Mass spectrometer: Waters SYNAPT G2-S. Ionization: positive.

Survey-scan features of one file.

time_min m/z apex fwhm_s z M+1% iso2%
19.39 478.245 2.9e2 5 - - -
19.39 105.069 2.7e2 6 - - -
19.39 119.084 4.1e2 3 - - -
19.39 187.145 3.2e2 6 - - -
19.39 276.201 2.9e2 5 - - -
19.39 577.304 2.8e2 3 1 58 -
19.39 249.182 2.7e2 5 - - -
19.39 269.094 2.4e2 3 - - -
19.39 151.038 4.0e2 5 - - -
19.39 446.206 3.5e2 5 - - -
19.39 467.219 3.0e2 6 - - -
19.40 487.234 4.4e2 2 - - -
19.40 211.145 2.3e2 3 - - -
19.40 473.609 3.3e2 2 - - -
19.40 227.632 2.8e2 3 - - -
19.40 428.464 2.2e2 1 - - -
19.40 207.121 3.6e2 4 - - -
19.40 355.282 2.8e2 2 - - -
19.40 411.192 2.3e2 1 - - -
19.41 354.280 4.4e2 7 - - -
19.41 113.059 2.4e2 7 - - -
19.41 391.123 5.1e2 1 - - -
19.41 350.248 3.5e2 7 - - -
19.41 487.622 3.9e2 1 - - -
19.41 393.303 2.6e2 1 1 43 -
19.42 445.576 3.3e2 2 - - -
19.42 411.520 2.5e2 2 - - -
19.42 175.131 2.5e2 1 - - -
19.42 217.103 2.1e2 2 - - -
19.42 350.252 3.1e2 4 - - -
19.43 397.043 4.1e2 1 - - -
19.43 354.285 2.3e2 3 - - -
19.44 341.092 3.1e2 4 - - -
19.44 136.062 2.8e2 3 - - -
19.45 372.325 4.7e2 3 - - -
19.45 98.961 5.2e2 5 - - -
19.45 577.296 2.8e2 2 - - -
19.46 495.226 2.2e2 7 - - -
19.46 113.059 3.4e2 2 - - -
19.46 125.986 2.7e2 4 - - -
19.46 279.087 2.5e2 2 - - -
19.47 98.961 4.2e2 1 - - -
19.47 285.203 4.2e2 3 - - -
19.47 422.994 4.0e2 3 - - -
19.47 350.251 3.4e2 3 - - -
19.47 136.060 3.4e2 2 - - -
19.47 792.068 2.2e2 2 - - -
19.48 321.128 2.7e2 4 - - -
19.48 187.143 2.5e2 3 - - -
19.48 230.087 2.2e2 1 - - -
19.49 113.058 3.1e2 1 - - -
19.49 98.960 4.1e2 2 - - -
19.49 459.590 5.2e2 2 2 31 -
19.49 279.091 4.3e2 4 1 18 -
19.49 428.466 2.4e2 2 - - -
19.50 311.252 2.8e2 1 - - -
19.50 393.999 2.2e2 3 - - -
19.50 267.192 2.2e2 2 - - -
19.50 412.014 2.4e2 3 - - -
19.51 437.975 2.7e2 3 - - -
19.51 139.987 3.8e2 9 - - -
19.51 371.327 2.2e2 1 - - -
19.52 350.249 4.5e2 5 - - -
19.52 321.130 3.4e2 1 - - -
19.53 100.956 2.1e2 2 - - -
19.53 387.285 4.4e2 1 1 14 -
19.53 397.041 3.6e2 5 - - -
19.53 230.245 2.6e2 4 - - -
19.53 125.985 2.1e2 9 - - -
19.54 98.961 4.2e2 5 - - -
19.54 115.957 2.7e2 4 - - -
19.54 459.591 3.4e2 4 - - -
19.54 391.118 2.8e2 2 - - -
19.54 410.022 2.2e2 4 - - -
19.54 350.253 3.8e2 2 - - -
19.54 411.517 3.6e2 3 - - -
19.54 319.952 2.3e2 3 - - -
19.54 445.576 2.2e2 4 - - -
19.54 495.223 2.2e2 3 - - -
19.55 268.259 3.6e2 3 - - -
19.55 341.089 2.6e2 8 - - -
19.58 321.126 2.4e2 5 - - -
19.59 285.205 2.6e2 2 - - -
19.59 229.084 2.8e2 5 - - -
19.59 244.227 3.8e2 1 - - -
19.61 244.224 4.7e2 4 - - -
19.61 84.960 3.7e2 1 - - -
19.62 354.283 3.1e2 2 - - -
19.62 136.060 2.4e2 3 - - -
19.63 279.091 4.4e2 2 - - -
19.63 437.470 4.2e2 2 - - -
19.63 459.590 3.6e2 1 - - -
19.63 487.625 2.5e2 1 - - -
19.63 422.995 3.0e2 2 - - -
19.65 307.186 2.3e2 5 - - -
19.66 411.519 2.6e2 1 - - -
19.67 473.605 2.3e2 5 2 56 -
19.68 268.261 2.6e2 5 - - -
19.68 432.244 3.3e2 1 - - -
19.68 373.270 4.7e2 1 - - -
